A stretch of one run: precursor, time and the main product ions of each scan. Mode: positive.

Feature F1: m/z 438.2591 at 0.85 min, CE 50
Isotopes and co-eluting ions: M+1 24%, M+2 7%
83.902   3479 / 89.060   6035 / 133.085   5996 / 198.046   3350 / 210.113   10000

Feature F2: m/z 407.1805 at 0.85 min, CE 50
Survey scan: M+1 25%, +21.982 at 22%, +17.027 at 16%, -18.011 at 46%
77.122   9307 / 96.739   10000 / 202.949   9717 / 236.519   8979 / 244.836   9741 / 267.617   9761

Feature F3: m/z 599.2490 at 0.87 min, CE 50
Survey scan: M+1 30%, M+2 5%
199.131   770 / 211.123   1364 / 225.102   2666 / 271.146   2043 / 299.139   10000 / 376.228   911 /
532.096   882

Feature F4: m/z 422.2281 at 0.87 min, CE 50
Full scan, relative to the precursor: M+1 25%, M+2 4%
73.901   2081 / 85.028   2491 / 148.034   2300 / 164.071   6782 / 178.086   2485 / 224.091   10000

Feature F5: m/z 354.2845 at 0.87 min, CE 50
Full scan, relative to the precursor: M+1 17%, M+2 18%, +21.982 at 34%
54.540   7334 / 59.049   10000 / 117.229   7456 / 143.564   7227 / 193.351   6992 / 197.185   6855 /
286.901   7603

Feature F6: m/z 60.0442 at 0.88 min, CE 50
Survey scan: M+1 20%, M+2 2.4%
42.034   113 / 43.018   3611 / 60.044   10000

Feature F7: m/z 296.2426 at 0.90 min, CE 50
78.082   8560 / 94.021   7866 / 196.182   7856 / 199.962   10000

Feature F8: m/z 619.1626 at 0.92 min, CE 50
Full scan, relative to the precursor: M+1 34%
72.881   508 / 156.936   442 / 217.050   456 / 485.111   632 / 486.117   568 / 500.142   870 /
501.138   6997 / 509.101   555 / 560.150   3318 / 619.165   10000

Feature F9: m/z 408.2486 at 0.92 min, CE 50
55.213   9185 / 70.237   10000 / 78.842   9966 / 126.724   8164

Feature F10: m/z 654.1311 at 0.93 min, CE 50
94.678   10000 / 139.435   7012 / 150.908   7422 / 158.401   6772 / 562.574   8413

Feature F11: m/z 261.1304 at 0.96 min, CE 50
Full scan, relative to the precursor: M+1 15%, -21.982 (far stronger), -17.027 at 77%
61.060   2788 / 65.504   2598 / 94.849   3149 / 189.723   2847 / 261.129   10000

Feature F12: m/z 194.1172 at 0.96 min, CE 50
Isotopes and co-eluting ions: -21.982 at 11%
57.033   285 / 58.065   2390 / 107.049   2272 / 135.044   10000 / 141.187   303 / 148.112   643 /
176.071   508 / 194.118   5742

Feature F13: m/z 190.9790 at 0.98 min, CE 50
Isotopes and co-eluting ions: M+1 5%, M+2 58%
53.345   3005 / 54.332   2883 / 61.534   2935 / 83.892   3115 / 94.833   2822 / 105.963   10000 /
128.053   2864 / 130.246   2563 / 140.562   2920 / 147.744   3315

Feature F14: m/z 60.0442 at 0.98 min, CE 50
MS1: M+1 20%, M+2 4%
42.034   201 / 43.018   3638 / 60.044   10000

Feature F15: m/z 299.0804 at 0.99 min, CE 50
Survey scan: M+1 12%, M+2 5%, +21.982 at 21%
83.371   9634 / 141.944   10000

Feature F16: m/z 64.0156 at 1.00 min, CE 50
51.243   9551 / 55.718   10000

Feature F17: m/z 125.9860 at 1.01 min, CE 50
52.289   8781 / 59.795   9070 / 72.770   9856 / 86.887   10000

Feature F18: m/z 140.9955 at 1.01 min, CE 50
60.810   6978 / 70.434   8115 / 104.021   7212 / 117.970   10000

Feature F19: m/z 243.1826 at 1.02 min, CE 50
102.092   10000 / 144.048   3560 / 198.795   3767 / 199.919   3738 / 226.253   4109

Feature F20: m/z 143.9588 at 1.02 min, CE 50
72.081   10000 / 93.816   5277 / 102.793   6283 / 109.620   5128

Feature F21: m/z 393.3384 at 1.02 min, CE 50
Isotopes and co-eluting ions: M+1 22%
80.757   2086 / 136.028   2051 / 153.721   2788 / 164.317   2048 / 183.859   1978 / 322.254   10000

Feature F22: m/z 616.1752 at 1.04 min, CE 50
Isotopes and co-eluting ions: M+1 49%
212.815   2666 / 497.144   2996 / 498.152   5693 / 557.163   4836 / 580.616   2316 / 616.176   10000

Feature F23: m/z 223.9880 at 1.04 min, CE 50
81.351   7964 / 95.060   10000 / 113.291   9346 / 113.657   7319 / 117.187   7153

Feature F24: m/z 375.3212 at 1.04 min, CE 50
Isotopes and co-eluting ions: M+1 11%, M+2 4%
57.048   8115 / 83.880   8315 / 122.858   10000 / 185.957   8584 / 312.850   8970

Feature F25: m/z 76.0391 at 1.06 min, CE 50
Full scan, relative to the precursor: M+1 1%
45.613   2878 / 76.039   10000

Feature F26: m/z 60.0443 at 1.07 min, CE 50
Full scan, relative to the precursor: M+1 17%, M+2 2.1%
42.034   162 / 43.018   3501 / 60.044   10000

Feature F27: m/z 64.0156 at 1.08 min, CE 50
46.539   8984 / 47.874   10000 / 56.871   8623

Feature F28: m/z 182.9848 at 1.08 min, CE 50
44.351   2563 / 58.798   2988 / 111.257   3022 / 113.963   3843 / 133.521   3262 / 151.059   10000

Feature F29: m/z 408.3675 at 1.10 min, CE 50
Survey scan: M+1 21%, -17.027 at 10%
80.331   10000 / 103.967   9038

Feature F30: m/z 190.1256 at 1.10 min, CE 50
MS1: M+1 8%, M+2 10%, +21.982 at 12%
55.191   7017 / 61.053   7739 / 67.317   7739 / 88.785   8994 / 129.524   8564 / 172.273   7778 /
190.126   10000

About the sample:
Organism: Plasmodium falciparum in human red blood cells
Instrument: Thermo Orbitrap Exploris 240
Sample: time: 8 h; material: red blood cells; health: infected; dose: 41 µM; strain: PfD7-GFP; chromatography: HILIC; Atlantis Premier BEH Z-HILIC (100 x 2.1mm, 1.7um)
Dataset: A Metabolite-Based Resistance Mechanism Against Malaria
